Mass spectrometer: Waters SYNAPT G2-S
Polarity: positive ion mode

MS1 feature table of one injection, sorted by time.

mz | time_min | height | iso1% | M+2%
452.191 | 5.82 | 3.2e3 | - | -
189.091 | 5.82 | 2.9e3 | - | -
203.106 | 5.82 | 2.7e3 | - | -
345.204 | 5.82 | 2.0e3 | - | -
454.212 | 5.82 | 1.6e3 | - | -
239.127 | 5.82 | 9.9e2 | - | -
290.140 | 5.82 | 8.3e2 | - | -
423.163 | 5.88 | 3.0e3 | - | -
286.201 | 5.88 | 2.8e3 | - | -
247.132 | 5.96 | 3.4e3 | - | -
440.166 | 5.96 | 2.7e3 | - | -
467.185 | 5.96 | 2.0e3 | - | -
205.086 | 5.96 | 1.9e3 | - | -
309.131 | 5.96 | 1.7e3 | - | -
245.115 | 5.96 | 1.5e3 | - | -
236.168 | 5.96 | 9.3e2 | - | -
203.179 | 6.02 | 3.4e3 | - | -
477.171 | 6.02 | 3.0e3 | - | -
437.207 | 6.02 | 2.8e3 | - | -
249.147 | 6.02 | 1.3e3 | - | -
422.183 | 6.02 | 1.2e3 | - | -
377.194 | 6.10 | 2.9e3 | - | -
141.019 | 6.10 | 9.6e2 | - | -
117.070 | 6.16 | 3.3e3 | - | -
203.070 | 6.16 | 2.5e3 | - | -
471.218 | 6.16 | 2.4e3 | - | -
247.094 | 6.16 | 2.1e3 | - | -
447.159 | 6.16 | 1.6e3 | - | -
379.173 | 6.16 | 1.2e3 | - | -
133.065 | 6.16 | 1.1e3 | - | -
187.148 | 6.24 | 3.5e3 | - | -
399.200 | 6.24 | 2.8e3 | - | -
499.212 | 6.24 | 2.8e3 | - | -
167.107 | 6.24 | 2.5e3 | - | -
161.096 | 6.24 | 2.5e3 | - | -
185.132 | 6.24 | 2.0e3 | - | -
129.068 | 6.24 | 1.9e3 | - | -
429.170 | 6.24 | 1.9e3 | - | -
259.131 | 6.24 | 1.7e3 | - | -
511.211 | 6.24 | 1.7e3 | - | -
572.303 | 6.24 | 1.5e3 | - | -
205.122 | 6.24 | 1.4e3 | - | -
135.081 | 6.24 | 1.4e3 | - | -
255.173 | 6.24 | 1.3e3 | - | -
159.080 | 6.24 | 1.0e3 | - | -
135.117 | 6.30 | 3.4e3 | - | -
177.127 | 6.30 | 3.4e3 | - | -
165.070 | 6.30 | 2.9e3 | - | -
128.062 | 6.30 | 2.8e3 | - | -
211.148 | 6.30 | 2.7e3 | - | -
141.070 | 6.30 | 2.3e3 | - | -
107.086 | 6.30 | 2.2e3 | - | -
187.112 | 6.30 | 2.1e3 | - | -
173.096 | 6.30 | 2.0e3 | - | -
118.065 | 6.30 | 2.0e3 | - | -
152.062 | 6.30 | 2.0e3 | - | -
527.244 | 6.30 | 2.0e3 | - | -
137.096 | 6.30 | 1.9e3 | - | -
155.085 | 6.30 | 1.9e3 | - | -
183.117 | 6.30 | 1.8e3 | - | -
307.152 | 6.30 | 1.5e3 | - | -
233.154 | 6.30 | 1.5e3 | - | -
241.195 | 6.30 | 1.3e3 | - | -
195.117 | 6.30 | 1.2e3 | - | -
257.190 | 6.30 | 7.3e2 | - | -
197.132 | 6.36 | 3.5e3 | - | -
325.197 | 6.36 | 3.3e3 | - | -
157.101 | 6.36 | 3.2e3 | - | -
105.070 | 6.36 | 2.7e3 | - | -
143.085 | 6.36 | 2.6e3 | - | -
321.167 | 6.36 | 2.5e3 | - | -
449.176 | 6.36 | 2.4e3 | - | -
129.070 | 6.36 | 2.4e3 | - | -
175.112 | 6.36 | 2.1e3 | - | -
360.183 | 6.36 | 2.1e3 | - | -
232.997 | 6.36 | 2.0e3 | - | -
555.275 | 6.36 | 1.8e3 | - | -
395.239 | 6.36 | 1.6e3 | - | -
309.168 | 6.36 | 1.4e3 | - | -
189.127 | 6.36 | 1.3e3 | - | -
407.204 | 6.36 | 1.2e3 | - | -
147.117 | 6.45 | 3.4e3 | - | -
165.091 | 6.45 | 3.3e3 | - | -
119.086 | 6.45 | 2.8e3 | - | -
209.117 | 6.45 | 2.4e3 | - | -
130.050 | 6.45 | 2.2e3 | - | -
441.173 | 6.45 | 1.9e3 | - | -
411.234 | 6.45 | 1.5e3 | - | -
493.163 | 6.45 | 1.2e3 | - | -
351.214 | 6.45 | 1.0e3 | - | -
325.161 | 6.45 | 1.0e3 | - | -
395.205 | 6.51 | 3.2e3 | - | -
305.173 | 6.51 | 3.2e3 | - | -
221.154 | 6.51 | 2.6e3 | - | -
397.182 | 6.51 | 2.4e3 | - | -
263.163 | 6.51 | 2.4e3 | - | -
427.195 | 6.51 | 2.3e3 | - | -
273.185 | 6.51 | 2.2e3 | - | -
259.168 | 6.51 | 2.1e3 | - | -
163.112 | 6.51 | 2.1e3 | - | -
577.333 | 6.51 | 2.0e3 | - | -
409.183 | 6.51 | 1.9e3 | - | -
229.159 | 6.51 | 1.5e3 | - | -
333.167 | 6.51 | 1.1e3 | - | -
439.228 | 6.51 | 9.2e2 | - | -
391.208 | 6.59 | 2.8e3 | - | -
247.169 | 6.59 | 2.8e3 | - | -
367.212 | 6.59 | 2.5e3 | - | -
277.178 | 6.59 | 2.5e3 | - | -
381.189 | 6.59 | 2.0e3 | - | -
319.152 | 6.59 | 1.6e3 | - | -
261.147 | 6.59 | 1.5e3 | - | -
121.065 | 6.59 | 1.2e3 | - | -
565.367 | 6.59 | 8.8e2 | - | -
279.157 | 6.65 | 3.1e3 | - | -
175.148 | 6.65 | 2.5e3 | - | -
553.259 | 6.65 | 2.3e3 | - | -
339.178 | 6.65 | 2.2e3 | - | -
109.101 | 6.65 | 2.1e3 | - | -
411.198 | 6.65 | 2.1e3 | - | -
547.358 | 6.65 | 1.5e3 | - | -
261.184 | 6.65 | 1.2e3 | - | -
219.138 | 6.73 | 3.4e3 | - | -
373.198 | 6.73 | 2.5e3 | - | -
461.174 | 6.73 | 1.9e3 | - | -
563.352 | 6.73 | 1.4e3 | - | -
483.217 | 6.79 | 3.3e3 | 33 | -
443.187 | 6.79 | 3.2e3 | - | -
173.133 | 6.79 | 2.7e3 | - | -
281.226 | 6.79 | 2.7e3 | - | -
215.106 | 6.79 | 2.5e3 | - | -
393.224 | 6.79 | 2.0e3 | - | -
275.200 | 6.79 | 2.0e3 | - | -
193.122 | 6.79 | 2.0e3 | - | -
451.228 | 6.79 | 1.8e3 | - | -
397.307 | 6.79 | 1.8e3 | - | -
377.230 | 6.79 | 1.5e3 | - | -
351.177 | 6.79 | 1.2e3 | - | -
414.268 | 6.79 | 1.1e3 | - | -
215.179 | 6.79 | 1.1e3 | - | -
209.153 | 6.79 | 6.8e2 | - | -
477.208 | 6.85 | 3.1e3 | - | -
169.103 | 6.85 | 3.0e3 | - | -
387.252 | 6.85 | 2.4e3 | - | -
425.215 | 6.85 | 2.2e3 | - | -
521.270 | 6.85 | 2.1e3 | - | -
379.209 | 6.85 | 1.6e3 | - | -
531.294 | 6.85 | 1.4e3 | - | -
545.342 | 6.85 | 1.1e3 | - | -
194.118 | 6.85 | 7.6e2 | - | -
263.200 | 6.85 | 6.5e2 | - | -
440.196 | 6.93 | 3.4e3 | - | -
351.231 | 6.93 | 3.3e3 | - | -
317.210 | 6.93 | 2.4e3 | - | -
380.242 | 6.93 | 2.2e3 | - | -
287.165 | 6.93 | 1.3e3 | - | -
309.204 | 6.99 | 3.0e3 | - | -
251.200 | 6.99 | 2.6e3 | - | -
347.182 | 6.99 | 1.5e3 | - | -
291.157 | 6.99 | 1.4e3 | - | -
334.170 | 6.99 | 1.2e3 | - | -
453.244 | 6.99 | 1.0e3 | - | -
291.194 | 6.99 | 9.2e2 | - | -
287.198 | 6.99 | 8.2e2 | - | -
481.240 | 6.99 | 7.1e2 | - | -
199.148 | 7.07 | 2.9e3 | - | -
217.122 | 7.07 | 2.7e3 | - | -
591.351 | 7.07 | 1.9e3 | - | -
275.165 | 7.07 | 1.3e3 | - | -
457.243 | 7.07 | 6.9e2 | - | -
325.162 | 7.13 | 2.8e3 | - | -
463.192 | 7.13 | 2.7e3 | - | -
415.319 | 7.13 | 2.0e3 | - | -
331.189 | 7.13 | 1.4e3 | - | -
308.207 | 7.13 | 8.3e2 | - | -
231.173 | 7.13 | 6.2e2 | - | -
217.195 | 7.13 | 4.9e2 | - | -
493.239 | 7.21 | 3.4e3 | - | -
411.234 | 7.21 | 4.4e2 | - | -
279.093 | 7.27 | 2.4e3 | - | -
301.074 | 7.27 | 2.0e3 | - | -
485.267 | 7.27 | 1.8e3 | - | -
126.972 | 7.27 | 4.6e2 | - | -
635.373 | 7.33 | 3.4e3 | 28 | -
455.261 | 7.33 | 2.5e3 | - | -
469.238 | 7.33 | 2.5e3 | 26 | -
435.234 | 7.33 | 1.8e3 | - | -
495.254 | 7.33 | 1.1e3 | - | -
383.167 | 7.33 | 1.0e3 | - | -
515.219 | 7.33 | 4.2e2 | - | -
395.166 | 7.41 | 3.0e3 | - | -
244.263 | 7.41 | 2.9e3 | - | -
383.331 | 7.41 | 1.2e3 | - | -
271.187 | 7.41 | 8.4e2 | - | -
117.960 | 7.41 | 7.9e2 | - | -
469.277 | 7.41 | 5.5e2 | - | -
179.065 | 7.41 | 4.9e2 | - | -
421.253 | 7.41 | 3.0e2 | - | -
419.202 | 7.47 | 3.1e3 | - | -
390.263 | 7.47 | 2.7e3 | - | -
391.209 | 7.47 | 2.4e3 | - | -
441.184 | 7.47 | 1.1e3 | - | -
507.252 | 7.47 | 1.1e3 | - | -
401.229 | 7.47 | 8.8e2 | - | -
457.277 | 7.47 | 7.7e2 | - | -
144.992 | 7.47 | 4.0e2 | - | -
523.285 | 7.55 | 3.4e3 | - | -
479.260 | 7.55 | 2.4e3 | - | -
405.223 | 7.55 | 1.6e3 | - | -
193.131 | 7.55 | 3.8e2 | - | -
230.142 | 7.55 | 3.1e2 | - | -
495.288 | 7.55 | 2.8e2 | - | -
228.268 | 7.60 | 1.3e3 | - | -
581.328 | 7.60 | 6.5e2 | - | -
361.146 | 7.60 | 3.3e2 | - | -
507.291 | 7.60 | 3.0e2 | - | -
178.123 | 7.60 | 3.0e2 | - | -
280.097 | 7.60 | 2.5e2 | - | -
209.117 | 7.68 | 2.1e3 | - | -
115.964 | 7.68 | 2.0e3 | - | -
359.219 | 7.68 | 2.7e2 | - | -
350.254 | 7.74 | 2.2e3 | - | -
615.347 | 7.74 | 1.5e3 | - | -
505.275 | 7.74 | 9.4e2 | - | -
433.183 | 7.74 | 9.1e2 | - | -
181.072 | 7.74 | 5.0e2 | - | -
104.071 | 7.74 | 1.7e2 | - | -
443.200 | 7.80 | 1.4e3 | - | -
300.326 | 7.80 | 1.1e3 | - | -
293.173 | 7.80 | 8.3e2 | - | -
301.161 | 7.80 | 2.2e2 | - | -
272.295 | 7.88 | 2.1e3 | - | -
219.175 | 7.88 | 1.3e3 | - | -
145.103 | 7.88 | 3.5e2 | - | -
335.221 | 7.88 | 3.3e2 | - | -
305.247 | 7.88 | 2.0e2 | - | -
329.209 | 7.94 | 1.9e3 | - | -
251.162 | 7.94 | 5.5e2 | - | -
337.235 | 8.01 | 2.2e3 | - | -
345.201 | 8.01 | 1.1e3 | - | -
285.203 | 8.01 | 8.7e2 | - | -
245.153 | 8.01 | 6.2e2 | - | -
112.967 | 8.01 | 4.3e2 | - | -
116.971 | 8.01 | 3.4e2 | - | -
331.186 | 8.07 | 2.3e2 | - | -
141.984 | 8.15 | 1.8e3 | 16 | -
286.310 | 8.15 | 1.0e3 | - | -
215.890 | 8.15 | 2.1e2 | - | -
100.957 | 8.21 | 2.1e3 | - | -
375.212 | 8.21 | 8.3e2 | - | -
429.239 | 8.21 | 5.4e2 | - | -
175.131 | 8.21 | 4.0e2 | - | -
125.107 | 8.21 | 3.4e2 | - | -
122.096 | 8.21 | 2.7e2 | - | -
371.160 | 8.21 | 2.2e2 | - | -
213.111 | 8.27 | 4.3e2 | - | -
174.127 | 8.27 | 3.5e2 | - | -
149.083 | 8.27 | 1.7e2 | - | -
436.344 | 8.34 | 8.2e2 | - | -
321.205 | 8.34 | 7.6e2 | - | -
100.510 | 8.34 | 7.1e2 | - | -
125.082 | 8.34 | 5.4e2 | - | -
133.975 | 8.34 | 2.8e2 | - | -
702.404 | 8.40 | 1.9e3 | 50 | -
658.383 | 8.40 | 1.7e3 | - | -
385.177 | 8.40 | 1.3e3 | 23 | -
132.056 | 8.40 | 3.3e2 | - | -
157.084 | 8.40 | 2.3e2 | - | -
236.169 | 8.48 | 9.6e2 | - | -
747.430 | 8.48 | 4.7e2 | - | -
158.964 | 8.48 | 2.9e2 | - | -
136.048 | 8.48 | 2.5e2 | - | -
162.102 | 8.48 | 2.2e2 | - | -
133.064 | 8.54 | 1.2e3 | - | -
126.960 | 8.54 | 6.1e2 | - | -
293.209 | 8.54 | 6.0e2 | - | -
233.078 | 8.54 | 5.0e2 | - | -
261.131 | 8.54 | 4.6e2 | - | -
174.091 | 8.54 | 3.9e2 | - | -
257.136 | 8.54 | 3.7e2 | - | -
124.965 | 8.62 | 1.5e3 | - | -
171.100 | 8.62 | 5.5e2 | - | -
313.234 | 8.68 | 1.6e3 | - | -
614.358 | 8.74 | 2.6e3 | 36 | -
421.232 | 8.74 | 2.5e3 | - | -
559.335 | 8.74 | 2.4e3 | - | -
149.023 | 8.74 | 2.2e3 | - | -
177.113 | 8.74 | 1.5e3 | - | -
133.086 | 8.74 | 1.2e3 | - | -
279.193 | 8.74 | 1.1e3 | - | -
590.669 | 8.74 | 1.1e3 | - | -
569.311 | 8.82 | 8.3e2 | - | -
605.342 | 8.88 | 1.3e3 | - | -
277.213 | 8.88 | 7.8e2 | - | -
810.555 | 9.02 | 2.7e3 | - | -
668.399 | 9.02 | 1.7e3 | - | -
327.249 | 9.02 | 1.7e3 | - | -
227.201 | 9.02 | 1.6e3 | - | -
345.236 | 9.02 | 1.4e3 | - | -
283.224 | 9.02 | 1.4e3 | - | -
321.240 | 9.02 | 1.2e3 | - | -
720.417 | 9.02 | 1.0e3 | - | -
590.423 | 9.10 | 1.8e3 | - | -
550.430 | 9.10 | 1.8e3 | - | -
291.230 | 9.10 | 1.1e3 | - | -
363.250 | 9.16 | 2.9e3 | - | -
619.437 | 9.16 | 1.5e3 | - | -
399.214 | 9.16 | 1.2e3 | - | -
339.158 | 9.16 | 3.1e2 | - | -
350.265 | 9.21 | 1.7e3 | - | -
376.318 | 9.21 | 1.7e3 | 29 | -
309.204 | 9.21 | 1.4e3 | - | -
343.221 | 9.21 | 6.8e2 | - | -
305.245 | 9.29 | 1.0e3 | - | -
307.225 | 9.29 | 5.7e2 | - | -
258.821 | 9.29 | 4.6e2 | - | -
261.133 | 9.29 | 3.5e2 | - | -
665.297 | 9.29 | 2.9e2 | - | -
357.239 | 9.35 | 2.2e3 | - | -
453.287 | 9.35 | 9.2e2 | - | -
156.042 | 9.35 | 8.4e2 | - | -
336.130 | 9.35 | 5.3e2 | - | -
151.097 | 9.35 | 4.4e2 | - | -
195.122 | 9.35 | 3.9e2 | - | -
355.129 | 9.35 | 3.4e2 | - | -
354.122 | 9.43 | 1.2e3 | - | -
187.126 | 9.43 | 1.2e3 | - | -
138.055 | 9.43 | 7.9e2 | - | -
491.297 | 9.43 | 7.6e2 | - | -
346.119 | 9.43 | 6.8e2 | - | -
622.474 | 9.43 | 5.2e2 | - | -
329.211 | 9.43 | 4.1e2 | - | -
407.274 | 9.43 | 4.1e2 | - | -
181.072 | 9.43 | 3.5e2 | - | -
375.249 | 9.43 | 3.3e2 | - | -
144.102 | 9.49 | 3.1e3 | 11 | -
373.233 | 9.49 | 1.9e3 | - | -
301.075 | 9.49 | 1.6e3 | - | -
171.100 | 9.49 | 1.5e3 | - | -
166.084 | 9.49 | 1.2e3 | - | -
445.167 | 9.49 | 1.1e3 | - | -
333.144 | 9.49 | 9.4e2 | - | -
319.260 | 9.49 | 8.3e2 | - | -
591.383 | 9.49 | 8.2e2 | - | -
132.077 | 9.49 | 8.0e2 | - | -
735.521 | 9.49 | 7.0e2 | - | -
220.110 | 9.49 | 6.8e2 | - | -
373.220 | 9.49 | 5.7e2 | - | -
152.022 | 9.49 | 5.3e2 | - | -
146.980 | 9.49 | 5.2e2 | - | -
338.340 | 9.49 | 5.1e2 | - | -
361.237 | 9.49 | 5.0e2 | - | -
398.242 | 9.49 | 5.0e2 | - | -
664.519 | 9.49 | 4.9e2 | - | -
620.438 | 9.49 | 4.7e2 | - | -
100.075 | 9.49 | 4.1e2 | - | -
287.102 | 9.49 | 3.2e2 | - | -
371.255 | 9.57 | 2.8e3 | - | -
256.263 | 9.57 | 2.7e3 | - | -
427.302 | 9.57 | 2.7e3 | - | -
383.277 | 9.57 | 2.4e3 | - | -
171.149 | 9.57 | 2.1e3 | - | -
236.167 | 9.57 | 8.2e2 | - | -
329.229 | 9.57 | 7.4e2 | - | -
285.131 | 9.57 | 6.7e2 | - | -
399.247 | 9.57 | 4.9e2 | - | -
236.998 | 9.57 | 4.5e2 | - | -
220.113 | 9.57 | 4.4e2 | - | -
313.235 | 9.57 | 4.2e2 | - | -
368.101 | 9.57 | 4.2e2 | - | -
333.332 | 9.57 | 3.7e2 | - | -
280.096 | 9.57 | 3.4e2 | - | -
221.114 | 9.57 | 2.8e2 | - | -
353.209 | 9.63 | 1.7e3 | - | -
199.180 | 9.63 | 1.4e3 | - | -
415.279 | 9.63 | 5.9e2 | - | -
382.315 | 9.63 | 5.5e2 | - | -
242.847 | 9.63 | 5.4e2 | - | -
288.151 | 9.63 | 5.3e2 | - | -
274.171 | 9.63 | 4.7e2 | - | -
121.040 | 9.63 | 3.6e2 | - | -
201.111 | 9.63 | 3.5e2 | - | -
139.087 | 9.63 | 3.1e2 | - | -
128.955 | 9.63 | 2.7e2 | - | -
422.879 | 9.63 | 2.7e2 | - | -
184.889 | 9.69 | 2.8e3 | - | -
130.109 | 9.69 | 2.0e3 | - | -
413.287 | 9.69 | 1.6e3 | - | -
114.066 | 9.69 | 1.3e3 | - | -
224.029 | 9.69 | 6.9e2 | - | -
481.315 | 9.69 | 6.5e2 | - | -
559.379 | 9.69 | 5.7e2 | - | -
335.219 | 9.69 | 4.2e2 | - | -
221.164 | 9.69 | 4.1e2 | - | -
302.078 | 9.69 | 3.8e2 | - | -
274.099 | 9.69 | 3.6e2 | - | -
360.362 | 9.69 | 3.6e2 | - | -
381.260 | 9.69 | 3.5e2 | - | -
255.117 | 9.69 | 2.6e2 | - | -
577.244 | 9.69 | 2.5e2 | - | -
